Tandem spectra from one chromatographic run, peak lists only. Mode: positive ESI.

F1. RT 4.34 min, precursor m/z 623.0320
{331.9522, 11.8}, {393.9689, 22.1}, {413.9755, 16.2}, {415.9702, 13.4}, {455.9872, 19.1}, {475.9945, 21.5}, {477.9891, 39.7}, {540.0054, 98.5}, {558.0162, 31.9}, {623.0327, 100.0}

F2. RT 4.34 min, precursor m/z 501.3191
{107.0835, 28.3}, {121.0983, 36.3}, {145.0978, 28.4}, {149.0951, 25.1}, {159.1140, 32.2}, {171.1147, 32.3}, {173.1304, 31.1}, {187.1466, 29.4}, {483.3041, 25.8}, {501.3224, 100.0}

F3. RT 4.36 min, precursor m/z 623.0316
{393.9706, 22.9}, {413.9763, 14.1}, {415.9714, 13.0}, {455.9864, 20.3}, {475.9931, 21.7}, {477.9886, 39.6}, {540.0060, 100.0}, {541.0075, 12.1}, {558.0182, 32.5}, {623.0325, 93.6}

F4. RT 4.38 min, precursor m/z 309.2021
{95.0797, 10.6}, {107.0806, 13.3}, {119.0814, 9.5}, {121.0593, 11.4}, {133.0623, 10.1}, {145.0985, 14.8}, {173.1284, 9.4}, {292.2624, 11.4}, {307.1880, 10.0}, {309.2011, 100.0}

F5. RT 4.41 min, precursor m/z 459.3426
{109.1013, 58.6}, {121.0981, 36.7}, {133.0988, 44.8}, {147.1128, 49.8}, {159.1165, 36.4}, {191.1045, 52.4}, {250.1683, 57.1}, {285.1828, 58.3}, {287.1983, 46.9}, {459.3450, 100.0}

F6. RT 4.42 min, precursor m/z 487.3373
{107.0828, 10.1}, {133.0965, 10.3}, {145.0985, 13.0}, {187.1461, 22.2}, {205.1534, 10.3}, {221.1504, 18.9}, {451.3144, 11.3}, {469.2961, 12.0}, {469.3308, 18.8}, {487.3401, 100.0}

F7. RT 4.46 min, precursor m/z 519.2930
{145.0981, 25.5}, {157.0987, 25.3}, {159.1156, 19.6}, {187.1449, 24.4}, {203.1396, 19.6}, {443.2386, 19.3}, {461.2449, 26.2}, {501.2800, 32.5}, {517.2774, 38.4}, {519.2885, 100.0}

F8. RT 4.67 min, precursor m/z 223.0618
{109.0985, 66.0}, {118.0399, 57.6}, {119.0812, 72.2}, {131.0813, 56.2}, {142.0795, 73.6}, {145.0968, 95.8}, {169.0295, 74.3}, {190.9984, 86.8}, {207.0305, 100.0}, {209.0082, 62.5}

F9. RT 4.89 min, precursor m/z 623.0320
{351.9579, 11.6}, {393.9690, 22.4}, {413.9749, 13.9}, {415.9704, 14.1}, {455.9861, 19.4}, {475.9933, 19.9}, {477.9886, 39.7}, {540.0056, 100.0}, {558.0157, 35.6}, {623.0311, 95.7}

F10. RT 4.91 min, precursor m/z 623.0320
{331.9525, 11.8}, {393.9703, 26.5}, {413.9750, 15.9}, {415.9695, 11.9}, {455.9855, 20.1}, {475.9934, 20.7}, {477.9888, 43.9}, {540.0050, 100.0}, {558.0151, 35.5}, {623.0322, 95.8}

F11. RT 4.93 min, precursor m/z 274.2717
{102.0897, 5.0}, {106.0832, 7.1}, {135.1143, 1.0}, {215.1137, 0.9}, {230.2439, 5.5}, {256.2605, 21.6}, {257.2617, 3.8}, {274.2713, 100.0}

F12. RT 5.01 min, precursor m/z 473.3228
{95.0830, 75.0}, {109.0595, 58.6}, {109.0993, 60.4}, {119.0817, 59.4}, {133.0992, 81.5}, {145.0997, 100.0}, {173.1286, 76.3}, {175.1462, 73.8}, {183.1137, 72.9}, {473.3199, 64.4}

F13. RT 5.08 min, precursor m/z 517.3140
{121.0961, 34.2}, {153.0887, 32.1}, {185.1283, 34.9}, {187.1467, 31.4}, {199.1085, 32.0}, {199.1447, 30.9}, {229.1183, 45.0}, {255.1381, 31.3}, {515.2999, 47.3}, {517.3116, 100.0}

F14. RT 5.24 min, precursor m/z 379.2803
{95.0632, 10.5}, {99.0794, 8.4}, {123.1144, 8.6}, {125.0960, 15.4}, {135.1169, 8.8}, {197.1295, 8.1}, {213.1270, 10.7}, {220.1615, 7.6}, {237.1380, 8.5}, {379.2793, 100.0}

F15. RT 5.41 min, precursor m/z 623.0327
{331.9514, 10.2}, {393.9686, 22.2}, {413.9748, 13.7}, {415.9713, 13.0}, {455.9864, 19.3}, {475.9923, 20.5}, {477.9878, 37.6}, {540.0041, 100.0}, {558.0150, 34.0}, {623.0299, 92.0}

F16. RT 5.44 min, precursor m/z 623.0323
{393.9701, 20.7}, {413.9763, 14.7}, {415.9703, 13.7}, {455.9878, 22.3}, {475.9933, 21.4}, {477.9887, 36.8}, {540.0057, 100.0}, {541.0090, 10.6}, {558.0162, 32.2}, {623.0319, 94.9}

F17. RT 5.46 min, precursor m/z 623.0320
{393.9697, 24.1}, {413.9749, 13.6}, {415.9701, 11.7}, {455.9869, 17.1}, {475.9927, 21.5}, {477.9872, 38.0}, {540.0049, 92.9}, {541.0071, 12.5}, {558.0145, 30.5}, {623.0316, 100.0}

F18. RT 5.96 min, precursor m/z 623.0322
{393.9695, 23.5}, {413.9756, 15.1}, {415.9720, 12.1}, {455.9869, 21.7}, {475.9938, 25.5}, {477.9883, 40.9}, {540.0055, 100.0}, {541.0088, 13.6}, {558.0149, 34.7}, {623.0319, 98.0}

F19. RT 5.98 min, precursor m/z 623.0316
{393.9700, 19.6}, {413.9771, 14.9}, {415.9713, 15.2}, {455.9871, 18.6}, {475.9926, 24.8}, {477.9886, 40.7}, {540.0061, 100.0}, {541.0093, 12.6}, {558.0176, 34.5}, {623.0323, 83.9}

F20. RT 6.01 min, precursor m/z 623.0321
{331.9522, 13.4}, {393.9697, 23.2}, {413.9753, 13.4}, {415.9707, 13.7}, {455.9865, 17.8}, {475.9937, 23.9}, {477.9878, 39.4}, {540.0046, 100.0}, {558.0169, 34.7}, {623.0311, 95.3}

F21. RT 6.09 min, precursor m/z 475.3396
{119.0833, 31.0}, {133.0994, 26.4}, {135.1150, 39.9}, {145.0987, 27.7}, {147.1138, 35.6}, {159.1164, 33.1}, {161.1302, 36.0}, {189.1623, 24.8}, {473.3224, 29.1}, {475.3379, 100.0}

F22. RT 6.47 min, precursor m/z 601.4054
{109.1011, 10.6}, {123.0778, 12.8}, {157.1031, 10.9}, {165.1224, 12.4}, {173.1335, 14.4}, {175.1467, 14.8}, {185.1293, 11.1}, {363.2570, 11.9}, {599.3824, 11.9}, {601.4099, 100.0}

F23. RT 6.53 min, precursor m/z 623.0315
{393.9689, 18.8}, {413.9753, 14.3}, {415.9716, 11.8}, {455.9865, 21.5}, {475.9915, 21.9}, {477.9885, 40.4}, {540.0045, 100.0}, {541.0089, 12.3}, {558.0159, 29.7}, {623.0306, 83.6}

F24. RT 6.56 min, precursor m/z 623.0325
{331.9525, 14.0}, {393.9696, 24.3}, {413.9756, 15.4}, {415.9718, 13.1}, {455.9868, 21.0}, {475.9923, 24.0}, {477.9881, 40.6}, {540.0056, 100.0}, {558.0166, 35.9}, {623.0321, 86.1}

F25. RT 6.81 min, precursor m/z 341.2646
{95.0828, 16.2}, {107.0817, 15.1}, {109.1014, 19.3}, {121.0995, 10.5}, {149.1295, 22.0}, {162.1383, 9.9}, {169.0993, 11.2}, {175.1407, 11.2}, {189.1630, 12.5}, {341.2639, 100.0}

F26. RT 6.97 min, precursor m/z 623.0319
{331.9512, 13.7}, {393.9680, 21.1}, {415.9706, 15.0}, {455.9863, 19.3}, {475.9933, 21.5}, {477.9883, 41.0}, {540.0056, 100.0}, {558.0156, 29.2}, {607.2555, 18.2}, {623.0308, 79.5}

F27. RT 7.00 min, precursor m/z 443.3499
{107.0822, 27.0}, {123.1127, 17.2}, {133.0980, 21.1}, {147.1152, 16.3}, {159.1135, 21.2}, {175.1075, 31.4}, {177.1596, 22.7}, {189.1602, 21.4}, {201.1599, 16.5}, {443.3447, 100.0}

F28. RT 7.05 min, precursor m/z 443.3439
{109.0992, 100.0}, {121.0984, 85.7}, {133.0973, 83.7}, {135.1143, 68.1}, {137.1306, 62.6}, {175.1060, 70.0}, {185.1292, 77.6}, {189.1272, 79.2}, {189.1640, 85.7}, {191.1017, 72.3}

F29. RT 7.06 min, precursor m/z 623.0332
{393.9693, 18.5}, {413.9767, 14.2}, {415.9721, 11.7}, {455.9853, 18.6}, {475.9931, 21.8}, {477.9872, 37.6}, {540.0054, 96.7}, {541.0082, 12.4}, {558.0158, 32.4}, {623.0307, 100.0}

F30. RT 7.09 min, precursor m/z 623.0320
{393.9699, 19.4}, {413.9787, 13.4}, {415.9716, 15.0}, {455.9887, 16.5}, {475.9956, 19.8}, {477.9899, 32.2}, {540.0068, 95.0}, {541.0098, 12.2}, {558.0170, 28.4}, {623.0333, 100.0}

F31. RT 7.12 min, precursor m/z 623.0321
{331.9533, 10.5}, {393.9686, 23.8}, {413.9766, 12.9}, {415.9716, 13.3}, {455.9855, 20.7}, {475.9935, 24.2}, {477.9900, 35.9}, {540.0062, 100.0}, {558.0169, 29.3}, {623.0320, 96.5}

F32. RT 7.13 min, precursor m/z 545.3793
{123.1155, 5.1}, {189.1581, 7.3}, {202.0332, 4.8}, {249.1790, 4.2}, {251.1295, 4.3}, {283.1365, 4.2}, {421.3514, 5.8}, {489.2942, 5.2}, {543.3759, 4.8}, {545.3792, 100.0}

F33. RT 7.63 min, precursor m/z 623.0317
{393.9682, 23.7}, {413.9749, 13.3}, {415.9701, 12.2}, {455.9862, 17.7}, {475.9926, 21.9}, {477.9883, 42.4}, {540.0052, 99.5}, {541.0061, 11.2}, {558.0149, 36.7}, {623.0321, 100.0}

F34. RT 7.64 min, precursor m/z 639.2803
{493.2210, 25.4}, {561.2461, 45.9}, {579.2620, 32.7}, {607.2616, 50.2}, {608.2661, 24.7}, {621.2769, 35.4}, {636.2804, 37.9}, {637.2944, 51.5}, {637.4414, 26.2}, {639.2763, 100.0}

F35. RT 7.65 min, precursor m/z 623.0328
{331.9530, 12.8}, {393.9701, 19.8}, {413.9771, 13.8}, {415.9703, 12.9}, {455.9866, 19.0}, {475.9930, 21.1}, {477.9883, 37.2}, {540.0043, 97.5}, {558.0157, 38.8}, {623.0292, 100.0}

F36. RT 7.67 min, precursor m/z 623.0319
{393.9678, 23.8}, {413.9769, 15.7}, {415.9719, 14.4}, {455.9865, 19.0}, {475.9925, 22.4}, {477.9882, 41.5}, {540.0043, 100.0}, {541.0064, 11.5}, {558.0161, 31.1}, {623.0306, 81.2}

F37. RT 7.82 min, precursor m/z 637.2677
{331.2065, 4.5}, {491.2053, 10.0}, {550.2597, 13.8}, {575.2679, 21.4}, {607.2870, 4.1}, {635.2854, 100.0}, {635.4852, 4.4}

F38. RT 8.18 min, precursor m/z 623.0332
{331.9518, 14.0}, {393.9689, 17.2}, {413.9749, 13.0}, {415.9738, 14.1}, {455.9866, 20.3}, {475.9933, 17.6}, {477.9893, 35.0}, {540.0051, 100.0}, {558.0162, 36.8}, {623.0314, 94.8}

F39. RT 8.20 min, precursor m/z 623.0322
{393.9701, 20.2}, {413.9754, 19.0}, {415.9744, 15.7}, {455.9893, 18.6}, {475.9943, 20.4}, {477.9903, 38.1}, {540.0071, 92.6}, {541.0089, 15.7}, {558.0175, 31.5}, {623.0314, 100.0}

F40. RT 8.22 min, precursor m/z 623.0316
{331.9511, 12.9}, {393.9696, 22.4}, {413.9757, 15.5}, {415.9726, 12.7}, {455.9866, 20.3}, {475.9920, 19.8}, {477.9889, 44.0}, {540.0059, 100.0}, {558.0152, 31.2}, {623.0316, 86.6}

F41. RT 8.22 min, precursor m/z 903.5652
{503.2442, 20.5}, {537.2515, 32.9}, {538.2574, 42.2}, {565.2442, 37.5}, {566.2518, 19.1}, {607.2515, 14.9}, {625.2648, 100.0}, {626.2698, 34.8}, {885.5539, 15.3}, {903.5691, 52.8}

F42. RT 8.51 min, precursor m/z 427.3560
{109.0980, 27.1}, {115.0382, 25.6}, {123.1125, 19.5}, {137.1277, 20.7}, {159.1125, 22.7}, {175.1073, 27.5}, {203.1788, 19.6}, {391.3351, 20.4}, {409.3449, 20.5}, {427.3532, 100.0}

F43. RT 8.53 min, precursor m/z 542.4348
{97.0626, 11.8}, {112.0734, 9.9}, {128.0685, 9.5}, {140.0680, 73.9}, {141.0524, 11.1}, {158.0779, 100.0}, {176.0895, 45.5}, {524.4278, 22.9}, {525.4348, 10.4}, {542.4376, 43.7}

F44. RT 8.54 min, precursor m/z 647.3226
{459.2184, 9.7}, {460.2229, 4.9}, {533.2526, 20.1}, {534.2602, 7.9}, {587.3000, 12.1}, {588.3060, 5.9}, {592.2679, 28.1}, {593.2737, 29.8}, {594.2798, 6.1}, {647.3224, 100.0}

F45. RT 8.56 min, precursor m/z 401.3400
{95.0834, 16.7}, {107.0837, 22.4}, {121.0976, 21.2}, {135.1143, 100.0}, {149.1296, 52.5}, {163.1461, 40.9}, {177.1608, 36.9}, {275.2729, 87.0}, {276.2742, 15.9}, {401.3383, 51.9}

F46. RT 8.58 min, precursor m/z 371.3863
{95.0808, 10.0}, {97.0986, 100.0}, {98.1012, 6.4}, {109.0982, 10.8}, {111.1139, 62.0}, {112.1184, 6.6}, {125.1288, 21.5}, {163.1448, 4.6}, {179.1455, 4.3}, {217.2015, 4.4}

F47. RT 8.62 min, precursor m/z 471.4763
{95.0837, 41.5}, {97.0995, 49.6}, {109.0984, 100.0}, {111.1140, 66.9}, {123.1125, 23.7}, {177.1607, 20.1}, {191.1796, 35.1}, {205.1933, 33.0}, {429.3762, 29.8}, {469.3866, 51.6}

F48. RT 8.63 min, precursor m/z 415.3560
{95.0827, 48.4}, {107.0827, 45.0}, {109.0981, 100.0}, {121.0991, 55.8}, {123.1131, 33.0}, {135.1131, 43.0}, {149.1305, 37.6}, {177.1634, 35.6}, {191.1768, 69.1}, {205.1944, 61.4}

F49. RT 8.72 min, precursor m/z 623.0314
{331.9541, 15.0}, {393.9696, 23.4}, {413.9759, 15.7}, {415.9732, 15.6}, {455.9864, 20.9}, {475.9929, 24.1}, {477.9894, 40.3}, {540.0060, 99.7}, {558.0170, 36.9}, {623.0339, 100.0}

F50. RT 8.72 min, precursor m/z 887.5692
{531.2345, 12.6}, {549.2438, 9.1}, {559.2349, 10.4}, {591.2584, 100.0}, {592.2602, 37.6}, {593.2653, 8.9}, {608.2615, 18.8}, {609.2687, 40.7}, {610.2722, 15.8}, {887.5656, 12.9}

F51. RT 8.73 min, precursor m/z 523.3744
{235.0534, 5.8}, {260.0587, 14.6}, {483.3458, 27.1}, {484.3491, 6.7}, {505.3632, 100.0}, {506.3679, 31.1}, {507.3761, 5.9}, {520.3425, 8.5}, {521.3590, 14.3}, {523.3734, 38.8}

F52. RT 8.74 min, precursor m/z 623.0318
{331.9521, 12.7}, {393.9698, 23.9}, {413.9757, 17.0}, {415.9730, 15.7}, {455.9866, 24.3}, {475.9912, 23.9}, {477.9875, 41.9}, {540.0056, 100.0}, {558.0157, 35.3}, {623.0319, 94.5}

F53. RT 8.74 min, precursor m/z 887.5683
{531.2377, 11.3}, {549.2479, 9.5}, {559.2314, 10.0}, {591.2581, 100.0}, {592.2621, 37.2}, {593.2660, 9.5}, {608.2600, 14.0}, {609.2702, 47.3}, {610.2718, 16.3}, {887.5678, 14.6}

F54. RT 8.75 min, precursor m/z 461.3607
{121.0616, 7.8}, {149.0560, 78.0}, {150.0596, 6.4}, {151.0715, 6.3}, {167.0684, 9.1}, {177.0522, 60.7}, {179.0676, 29.9}, {195.0633, 100.0}, {196.0666, 11.9}, {219.1004, 11.3}

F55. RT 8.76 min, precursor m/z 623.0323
{331.9521, 13.7}, {393.9709, 23.9}, {413.9751, 17.5}, {455.9871, 16.6}, {475.9936, 22.7}, {477.9886, 36.4}, {540.0064, 100.0}, {541.0071, 14.2}, {558.0163, 31.8}, {623.0325, 84.9}

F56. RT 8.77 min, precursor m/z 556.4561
{111.0778, 8.5}, {140.0672, 59.0}, {141.0524, 12.3}, {141.0721, 6.9}, {158.0785, 100.0}, {165.0867, 10.1}, {176.0887, 38.9}, {429.3682, 7.3}, {538.4501, 22.6}, {556.4566, 33.9}

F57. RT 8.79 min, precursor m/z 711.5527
{259.2419, 12.1}, {272.2587, 12.0}, {276.2677, 100.0}, {277.2688, 26.1}, {294.2749, 16.4}, {308.1488, 32.6}, {338.3064, 7.0}, {530.4951, 19.9}, {532.5109, 7.5}, {691.3512, 8.3}

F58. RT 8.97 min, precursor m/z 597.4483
{409.3429, 1.3}, {411.3616, 13.5}, {412.3660, 4.0}, {443.3480, 4.4}, {444.3543, 2.1}, {469.3670, 1.7}, {487.3752, 6.0}, {488.3824, 2.0}, {554.4333, 2.3}, {597.4492, 100.0}

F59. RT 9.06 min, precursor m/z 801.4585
{533.2557, 44.3}, {534.2587, 15.2}, {592.2678, 38.2}, {593.2760, 100.0}, {594.2777, 34.5}, {595.2812, 7.4}, {801.4598, 53.8}

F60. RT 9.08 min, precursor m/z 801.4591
{432.1493, 4.9}, {492.1754, 23.1}, {493.1795, 4.4}, {533.2543, 53.3}, {534.2579, 18.2}, {592.2686, 44.7}, {593.2746, 100.0}, {594.2750, 34.2}, {595.2800, 5.9}, {801.4629, 41.8}

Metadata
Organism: Atta texana
Acquired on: maXis
Run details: method: C18 reversed phase LC, maXis Q-TOF, ESI positive; material: fungus garden; setting: fungus garden layer C; extract: dichloromethane-methanol (2:1)
Dataset: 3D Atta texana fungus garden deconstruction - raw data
